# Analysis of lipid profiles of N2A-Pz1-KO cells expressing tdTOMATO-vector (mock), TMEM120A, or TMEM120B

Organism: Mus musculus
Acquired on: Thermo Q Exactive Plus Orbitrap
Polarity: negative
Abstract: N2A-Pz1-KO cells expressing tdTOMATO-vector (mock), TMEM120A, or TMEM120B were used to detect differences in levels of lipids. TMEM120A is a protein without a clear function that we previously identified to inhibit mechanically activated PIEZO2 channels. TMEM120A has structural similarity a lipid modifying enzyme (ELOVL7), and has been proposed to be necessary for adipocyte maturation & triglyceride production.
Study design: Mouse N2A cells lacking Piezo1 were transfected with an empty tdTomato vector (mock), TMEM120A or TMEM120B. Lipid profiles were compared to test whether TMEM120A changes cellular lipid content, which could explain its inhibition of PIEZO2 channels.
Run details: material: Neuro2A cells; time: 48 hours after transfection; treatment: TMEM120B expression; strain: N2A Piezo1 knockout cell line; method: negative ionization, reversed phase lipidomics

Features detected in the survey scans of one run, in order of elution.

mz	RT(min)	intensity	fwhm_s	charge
827.466	11.09	5.9e4	10	-
511.226	11.09	5.5e4	11	-
297.005	11.09	5.3e4	9	-
424.255	11.09	5.1e4	12	-
451.319	11.09	4.7e4	12	-
364.210	11.10	1.8e5	12	-
344.249	11.10	9.1e4	10	-
342.249	11.10	7.3e4	11	-
425.269	11.10	7.3e4	9	-
424.273	11.10	5.0e4	10	-
315.209	11.11	2.1e5	9	1
423.384	11.11	8.2e4	12	-
400.224	11.11	6.5e4	11	-
417.268	11.11	6.2e4	10	-
433.243	11.11	6.2e4	9	-
401.210	11.11	5.3e4	4	-
593.229	11.11	5.2e4	13	-
501.197	11.11	5.1e4	6	-
279.383	11.11	1.7e5	10	-
505.254	11.11	1.4e5	13	-
270.252	11.11	9.7e4	11	-
453.300	11.11	6.2e4	11	-
766.490	11.11	5.7e4	9	-
296.008	11.11	5.7e4	5	-
489.343	11.11	4.2e4	15	-
279.285	11.11	4.1e4	9	-
607.245	11.12	1.7e5	15	-
606.377	11.12	1.6e5	15	1
266.151	11.12	9.1e4	14	-
689.250	11.12	6.5e4	10	-
218.034	11.12	4.1e4	11	-
808.536	11.13	2.2e5	13	-
399.273	11.13	7.1e4	4	-
365.214	11.13	4.5e4	11	-
602.344	11.13	4.3e4	5	-
403.000	11.13	4.1e4	14	-
441.322	11.14	2.0e5	12	-
292.236	11.14	7.6e4	10	-
366.254	11.14	4.7e4	4	-
669.261	11.14	4.1e4	16	-
558.356	11.15	9.2e4	12	1
410.327	11.15	5.3e4	12	-
809.540	11.17	1.4e5	13	-
608.248	11.17	6.4e4	6	-
587.257	11.17	5.9e4	15	-
313.220	11.17	5.4e4	8	-
457.256	11.17	4.2e4	9	-
447.333	11.17	2.1e5	11	1
373.257	11.17	1.0e5	12	-
372.261	11.17	5.4e4	10	-
242.176	11.18	2.3e5	15	1
442.325	11.18	6.1e4	10	-
209.004	11.18	4.3e4	11	-
461.348	11.19	7.1e4	8	-
209.990	11.19	4.2e4	18	-
226.058	11.20	1.5e5	18	-
692.413	11.20	5.8e4	10	-
652.419	11.21	7.3e4	11	1
375.312	11.21	5.0e4	9	-
349.236	11.23	1.2e5	13	-
441.203	11.23	4.1e4	9	-
431.239	11.24	4.4e4	6	-
367.038	11.24	1.2e5	15	-
425.236	11.24	7.6e4	8	1
509.344	11.24	6.6e4	9	-
224.023	11.24	5.8e4	13	-
434.277	11.25	1.9e5	9	-
449.042	11.25	8.6e4	11	1
463.265	11.25	4.6e4	12	-
285.035	11.26	1.6e5	17	-
373.010	11.26	1.1e5	9	-
508.341	11.27	2.0e5	13	-
493.255	11.27	1.1e5	8	1
927.539	11.27	4.2e4	10	-
217.003	11.28	2.5e5	3	1
637.428	11.28	1.1e5	11	1
551.032	11.28	6.3e4	7	-
391.266	11.28	5.5e4	8	-
265.048	11.28	5.3e4	15	-
531.045	11.29	4.1e4	8	-
469.029	11.30	1.4e5	11	-
306.026	11.30	5.9e4	13	-
455.013	11.30	5.7e4	12	-
320.997	11.30	4.3e4	8	-
575.258	11.30	5.5e4	7	-
718.429	11.30	4.9e4	7	-
201.025	11.32	1.1e5	15	-
706.468	11.32	5.9e4	8	-
590.344	11.32	4.3e4	8	-
389.289	11.33	1.6e5	6	-
436.276	11.33	7.6e4	9	-
387.273	11.33	6.7e4	8	-
665.248	11.33	6.5e4	2	-
563.258	11.33	6.5e4	2	-
487.226	11.33	6.2e4	3	-
636.425	11.34	2.9e5	12	-
331.255	11.34	1.7e5	13	-
401.269	11.34	1.1e5	7	1
463.364	11.34	8.1e4	9	-
397.244	11.34	5.1e4	2	-
